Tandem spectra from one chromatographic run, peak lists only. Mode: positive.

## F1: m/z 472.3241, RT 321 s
77.059 53
103.076 100
118.095 41
131.105 44
161.114 47
207.058 43
219.149 53
256.901 43
295.330 44
305.886 50
311.245 44
354.068 48
375.082 50
387.857 44
396.015 53
418.829 63
425.251 66
428.838 55

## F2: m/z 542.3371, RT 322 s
95.085 22
103.076 100
125.104 23
133.083 25
147.100 55
161.114 25
177.114 43
235.148 37
282.176 25
311.132 19
325.342 22
411.851 27
476.755 23
484.859 26
507.503 70
508.004 28
513.859 25
542.330 90

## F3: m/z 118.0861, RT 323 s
118.041 14
118.087 100

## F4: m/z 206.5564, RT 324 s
105.034 100
106.035 8
160.988 16
179.003 43
186.040 4
188.054 17
188.975 14
195.050 13
197.012 34
198.013 19
204.061 14

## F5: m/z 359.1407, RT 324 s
132.100 6
136.922 9
154.928 7
172.943 17
190.953 15
208.964 9
246.910 4
255.231 9
305.105 18
311.093 4
323.122 17
341.133 83
341.237 6
342.134 17
343.141 8
344.338 4
344.875 5
359.143 100

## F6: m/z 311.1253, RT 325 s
97.068 9
142.936 17
197.011 6
199.130 8
200.077 6
226.124 5
231.170 3
243.090 6
252.116 4
261.060 5
265.148 5
286.842 9
292.201 5
295.146 6
309.244 7
311.125 100

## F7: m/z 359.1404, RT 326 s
132.102 6
138.914 6
149.060 8
190.954 13
208.935 5
208.963 18
228.115 6
255.229 9
305.114 9
323.106 7
323.135 8
325.111 6
341.133 80
341.248 7
342.131 24
343.155 5
353.916 6
359.141 100

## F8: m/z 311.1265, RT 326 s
86.948 2
142.936 24
145.046 13
223.072 11
249.149 12
267.880 12
268.256 18
270.196 12
293.161 16
295.230 29
309.202 14
311.125 100

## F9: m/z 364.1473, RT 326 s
114.130 19
136.916 29
156.958 9
159.117 25
190.952 28
210.890 15
226.949 18
241.040 15
259.153 15
274.832 20
303.182 16
303.913 28
335.160 10
341.131 100
341.190 19
341.321 24
359.138 53
360.147 37

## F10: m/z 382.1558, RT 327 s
103.075 12
136.926 14
190.960 40
209.042 12
209.077 14
209.098 13
229.940 14
272.887 11
281.168 11
323.116 14
324.125 10
330.833 11
341.127 100
342.143 13
359.142 78
364.146 40
377.151 16
380.273 18

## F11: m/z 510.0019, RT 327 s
209.054 27
215.143 25
238.964 29
243.862 26
247.131 29
273.057 32
304.186 24
346.177 28
352.808 30
385.128 25
389.360 27
407.127 27
466.769 29
480.989 26
481.464 30
498.484 62
502.198 28
507.496 100

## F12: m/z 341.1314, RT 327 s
109.061 51
152.079 55
163.077 47
190.961 45
208.962 67
223.101 45
229.071 48
231.214 46
244.919 38
248.941 44
268.273 73
290.903 50
293.147 55
306.382 66
313.206 37
316.989 44
323.230 39
341.133 100

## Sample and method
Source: Homo sapiens
Mass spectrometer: maXis
Preparation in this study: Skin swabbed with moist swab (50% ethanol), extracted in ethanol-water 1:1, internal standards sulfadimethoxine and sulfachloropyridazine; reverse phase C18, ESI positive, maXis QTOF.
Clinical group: healthy
Material: facial skin swab
Extract: ethanol-water 1:1
Method: C18 reverse phase, ESI positive, maXis
Project: Shiseido skin samples
